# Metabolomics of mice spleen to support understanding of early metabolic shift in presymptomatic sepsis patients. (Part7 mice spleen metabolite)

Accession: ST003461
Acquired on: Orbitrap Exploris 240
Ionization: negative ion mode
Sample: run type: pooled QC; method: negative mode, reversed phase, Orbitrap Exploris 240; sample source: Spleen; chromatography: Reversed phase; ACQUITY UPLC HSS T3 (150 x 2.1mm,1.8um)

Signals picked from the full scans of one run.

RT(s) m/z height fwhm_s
193 123.902 1.9e5 25
193 173.926 1.2e5 9
193 213.873 1.1e5 15
193 119.908 8.1e4 7
193 85.947 7.7e4 9
193 283.856 7.0e4 14
193 210.879 6.1e4 15
193 230.843 5.8e4 9
194 187.874 2.0e5 15
194 91.912 8.6e4 51
195 68.996 3.9e5 3
195 288.157 1.1e5 5
195 322.045 1.6e5 4
196 304.145 1.7e5 5
197 494.790 6.8e4 88
200 230.115 8.8e4 5
200 119.908 8.3e4 3
201 276.102 1.5e5 5
201 68.996 5.0e5 8
201 132.868 3.8e5 12
201 134.865 3.1e5 12
201 102.949 2.7e5 4
201 387.001 2.5e5 5
201 288.084 2.1e5 5
201 376.972 1.9e5 6
201 336.859 1.6e5 40
201 157.872 1.2e5 13
201 136.863 1.1e5 13
201 278.055 7.8e4 3
201 164.836 7.1e4 6
201 339.838 6.7e4 6
202 366.943 2.9e5 5
202 402.920 1.0e5 5
203 249.091 2.1e5 6
203 373.956 7.1e4 4
203 102.949 2.6e5 10
203 102.934 6.9e4 6
207 207.837 5.4e5 24
207 205.840 5.2e5 24
207 161.850 2.0e5 25
207 293.885 1.1e5 27
207 197.808 1.0e5 18
207 119.908 7.8e4 6
208 283.856 6.5e4 24
208 439.097 9.6e4 6
209 163.847 2.0e5 25
209 165.844 6.5e4 25
209 338.859 6.1e4 90
209 157.863 5.5e4 11
210 244.130 3.8e5 5
211 302.147 6.2e4 5
212 102.934 7.1e4 13
213 203.104 3.9e5 4
213 265.890 9.2e4 27
214 68.996 4.2e5 7
214 318.016 4.0e5 4
214 307.987 3.5e5 4
214 297.958 3.0e5 4
214 272.010 1.1e5 4
214 261.981 9.2e4 4
214 273.018 8.5e4 4
214 129.103 6.0e4 4
216 68.996 3.5e5 7
218 323.029 1.2e5 5
219 219.863 2.0e5 25
220 187.874 1.8e5 25
220 228.846 6.0e4 25
220 145.881 5.8e4 26
220 498.785 5.6e4 69
221 656.715 1.1e5 15
223 307.856 1.4e5 108
223 453.786 6.0e4 68
224 102.949 2.9e5 7
224 102.934 7.8e4 16
224 169.907 6.8e4 79
225 242.887 6.3e4 25
227 389.053 6.7e4 6
229 165.005 1.9e5 5
230 406.104 5.2e5 4
230 276.018 3.6e5 4
230 102.949 3.0e5 10
230 433.949 2.2e5 5
230 428.086 1.9e5 4
230 265.989 1.7e5 4
230 491.194 1.6e5 4
230 321.015 1.5e5 4
230 389.003 1.3e5 6
230 445.188 1.1e5 4
230 358.104 1.1e5 4
230 421.948 8.1e4 4
230 681.971 6.6e4 4
230 267.986 6.0e4 4
231 231.020 3.7e5 4
231 264.981 3.6e5 5
231 316.109 2.9e5 4
231 474.092 2.7e5 4
231 342.997 2.7e5 6
231 350.070 2.1e5 4
231 254.952 1.9e5 5
231 220.991 1.5e5 4
231 596.882 1.4e5 6
231 284.026 1.3e5 4
231 266.978 1.2e5 5
231 273.015 1.0e5 4
231 332.969 9.8e4 6
231 287.987 8.4e4 5
231 158.908 7.2e4 24
231 290.929 6.9e4 6
231 352.067 6.8e4 4
231 387.943 6.5e4 4
231 292.000 6.3e4 6
231 377.089 5.5e4 4
231 256.948 1.2e5 5
231 292.926 8.3e4 6
231 213.918 6.7e4 7
232 392.945 6.2e4 7
234 123.902 1.7e5 28
234 205.840 5.3e5 8
234 129.936 4.7e5 3
234 116.929 3.0e5 73
234 144.923 2.4e5 3
234 163.847 2.2e5 8
234 161.850 2.0e5 8
234 173.926 2.0e5 3
234 219.863 2.0e5 8
234 209.834 1.7e5 8
234 85.947 1.2e5 8
234 293.885 1.2e5 8
234 213.873 1.1e5 9
234 101.934 9.1e4 3
234 195.811 8.9e4 8
234 115.921 7.6e4 3
234 165.844 7.4e4 8
234 99.926 6.5e4 3
234 163.897 6.3e4 4
234 134.895 5.8e4 4
234 257.819 5.7e4 9
235 242.887 6.4e4 9
237 656.715 9.2e4 7
237 102.934 7.0e4 12
237 199.899 1.9e5 18
237 123.902 1.9e5 14
237 129.867 1.5e5 10
237 189.871 1.2e5 10
237 238.875 1.2e5 9
237 248.904 9.0e4 10
237 143.884 8.1e4 9
237 352.854 7.0e4 9
237 283.856 6.8e4 8
237 169.907 6.6e4 10
237 228.846 6.3e4 8
238 187.874 1.9e5 9
240 122.894 5.9e4 46
241 294.110 1.3e5 6
241 136.910 1.3e5 16
241 276.052 9.2e4 4
242 380.224 4.8e5 4
242 426.230 2.9e5 4
242 275.044 2.6e5 4
242 286.081 2.2e5 5
242 331.078 1.8e5 4
242 241.083 1.7e5 4
242 353.060 1.7e5 5
242 444.011 1.7e5 4
242 379.218 1.2e5 4
242 427.183 1.2e5 4
242 494.218 1.2e5 5
242 606.945 1.1e5 5
242 399.065 1.1e5 5
242 277.041 8.0e4 4
242 231.054 7.2e4 4
242 283.077 6.9e4 4
242 336.235 6.7e4 4
242 294.088 6.1e4 5
242 343.031 5.9e4 5
242 448.212 5.8e4 4
242 370.195 5.6e4 4
243 332.031 1.7e5 5
243 284.066 1.5e5 4
243 322.003 1.5e5 4
243 265.015 1.1e5 5
243 189.040 8.7e4 5
243 311.974 8.1e4 6
243 425.224 7.7e4 4
243 267.012 6.8e4 5
243 300.992 5.8e4 5
243 313.971 5.6e4 6
243 302.989 5.5e4 5
243 298.050 5.5e4 5
243 162.839 2.0e5 7
243 164.836 6.7e4 7
246 100.934 3.7e5 3
246 161.850 1.8e5 6
246 303.913 9.5e4 6
246 265.890 9.4e4 5
246 85.947 7.5e4 6
246 119.908 7.0e4 3
247 153.913 2.0e5 7
247 223.902 1.5e5 7
247 656.715 1.1e5 5
247 275.919 1.0e5 6
247 293.885 9.6e4 5
247 252.916 9.1e4 6
247 102.934 7.7e4 50
247 220.909 6.2e4 7
247 125.899 6.0e4 49
247 496.790 5.5e4 18
248 163.941 2.4e5 120
248 511.793 1.6e5 15
248 133.907 1.1e5 26
248 326.830 5.8e4 12
248 205.936 5.7e4 48
248 101.941 1.8e5 121
249 264.981 3.5e5 9
249 342.997 2.1e5 3
249 143.935 1.5e5 58
249 596.882 1.3e5 3
249 254.952 1.2e5 10
249 213.918 7.4e4 4
249 256.949 6.1e4 9
250 166.051 9.0e4 7
250 370.161 8.3e4 3
250 578.190 5.6e4 3
250 681.971 1.3e5 7
250 507.037 1.1e5 5
250 248.023 9.3e4 6
250 401.198 8.2e4 5
250 359.108 5.8e4 6
250 293.008 5.7e4 7
251 220.991 3.5e5 7
251 559.181 1.9e5 6
251 481.165 1.7e5 5
251 103.920 1.3e5 8
251 213.010 1.2e5 4
251 229.025 7.3e4 7
251 314.094 6.7e4 5
251 217.004 6.1e4 5
251 431.954 5.8e4 7
252 284.026 5.0e5 5
252 350.070 4.9e5 6
252 433.948 4.4e5 7
252 852.300 3.2e5 5
252 377.151 2.6e5 5
252 404.109 2.1e5 5
252 519.038 1.9e5 4
252 130.087 1.8e5 5
252 363.107 1.7e5 5
252 317.021 1.7e5 4
252 306.080 1.4e5 6
252 255.960 1.3e5 6
252 937.389 1.1e5 4
252 89.941 1.1e5 7
252 387.943 1.0e5 7
252 396.076 9.7e4 6
252 369.115 9.7e4 4
252 462.240 9.6e4 4
252 508.184 9.5e4 5
252 232.028 8.9e4 5
252 257.957 8.7e4 7
252 767.060 8.2e4 5
252 722.213 7.1e4 5
252 344.006 7.0e4 6
252 571.132 6.6e4 5
252 842.272 6.4e4 4
252 230.012 5.8e4 5
252 807.301 5.6e4 4
252 358.104 4.3e5 5
252 267.986 2.0e5 6
252 489.199 1.5e5 5
252 222.988 9.8e4 7
252 421.948 9.8e4 7
252 314.114 9.4e4 6
252 219.983 8.9e4 5
252 274.023 7.8e4 6
252 256.031 7.8e4 5
252 373.076 7.4e4 7
252 443.193 7.1e4 5
252 283.029 6.3e4 5
252 693.211 6.0e4 5
252 637.125 5.5e4 5
252 282.030 5.5e4 5
253 377.089 1.0e5 7
253 608.121 1.0e5 6
253 87.925 8.2e4 10
254 474.092 4.9e5 7
254 219.081 3.4e5 5
254 428.086 3.0e5 7
254 321.015 2.8e5 7
254 403.087 2.3e5 3
254 317.998 1.8e5 4
254 273.015 1.5e5 7
254 419.082 1.1e5 3
254 392.945 9.1e4 9
254 523.032 5.9e4 7
254 235.076 2.6e5 5
254 307.969 1.2e5 4
254 266.978 1.0e5 9
254 287.987 7.8e4 9
255 342.997 2.4e5 4
255 160.842 2.0e5 4
255 101.941 1.6e5 11
255 389.003 1.4e5 4
255 126.881 1.3e5 10
255 447.131 1.2e5 3
255 349.868 8.4e4 11
255 128.878 8.4e4 10
255 332.969 8.1e4 5
255 136.863 8.0e4 4
255 213.918 6.7e4 4
255 343.946 5.9e4 4
255 187.861 5.5e4 3
256 362.042 2.0e5 3
256 352.013 1.5e5 3
256 133.907 7.9e4 11
256 187.109 6.9e4 5
256 341.984 1.4e5 3
256 343.981 8.5e4 3
256 350.033 6.8e4 4
256 317.044 5.7e4 4
257 360.062 1.9e5 4
257 365.042 6.0e4 4
258 274.973 5.4e5 3
258 130.051 3.5e5 4
258 264.945 2.5e5 4
258 234.956 1.8e5 3
258 163.941 1.8e5 10
258 233.930 1.7e5 12
258 279.954 1.7e5 3
258 88.040 1.1e5 4
258 310.950 1.1e5 3
258 325.959 1.1e5 3
258 320.979 8.7e4 3
258 266.942 7.8e4 4
258 136.028 6.4e4 3
258 300.921 6.1e4 4
258 230.984 5.8e4 3
258 263.959 5.5e4 3
259 587.353 1.5e5 3
259 173.093 1.0e5 3
259 380.886 7.3e4 5
259 217.083 2.3e5 3
259 117.019 1.9e5 3
259 239.903 1.9e5 10
259 185.057 7.9e4 3
260 808.419 1.3e5 3
260 257.914 9.1e4 9
260 256.956 7.9e4 8
260 234.927 6.4e4 4
261 229.874 1.9e5 9
261 221.842 1.0e5 8
261 183.848 7.9e4 5
261 238.858 7.3e4 5
261 127.870 4.9e5 5
261 197.902 3.0e5 9
261 207.837 2.8e5 4
261 205.840 2.6e5 4
261 248.904 1.1e5 8
261 223.902 1.1e5 9
261 179.936 1.1e5 10
261 238.875 1.1e5 4
261 199.899 9.6e4 10
261 209.834 8.6e4 4
261 293.885 8.1e4 4
261 197.808 7.0e4 4
261 195.811 6.5e4 3
261 189.870 5.5e4 4
262 336.859 2.0e5 5
262 126.881 1.6e5 5
262 219.845 1.6e5 8
262 180.900 1.4e5 5
262 170.871 1.3e5 5
262 307.856 1.3e5 7
262 221.947 1.0e5 9
262 163.847 9.8e4 4
262 180.973 9.7e4 10
262 511.793 9.6e4 5
262 343.235 9.1e4 2
262 219.863 9.0e4 4
262 161.850 8.8e4 4
262 303.914 8.4e4 8
262 465.787 8.1e4 5
262 153.913 7.6e4 9
262 231.871 7.2e4 9
262 326.830 6.6e4 5
262 177.957 6.6e4 8
262 129.867 6.5e4 5
262 494.790 6.5e4 5
262 187.874 6.1e4 5
262 213.873 5.9e4 4
262 275.919 5.9e4 8
262 253.965 5.8e4 8
263 160.842 2.9e5 5
263 162.839 2.8e5 6
263 136.910 1.6e5 5
263 155.874 1.2e5 5
263 157.872 9.1e4 5
263 128.878 8.9e4 5
263 134.988 8.2e4 10
263 187.861 7.7e4 7
263 172.868 7.6e4 5
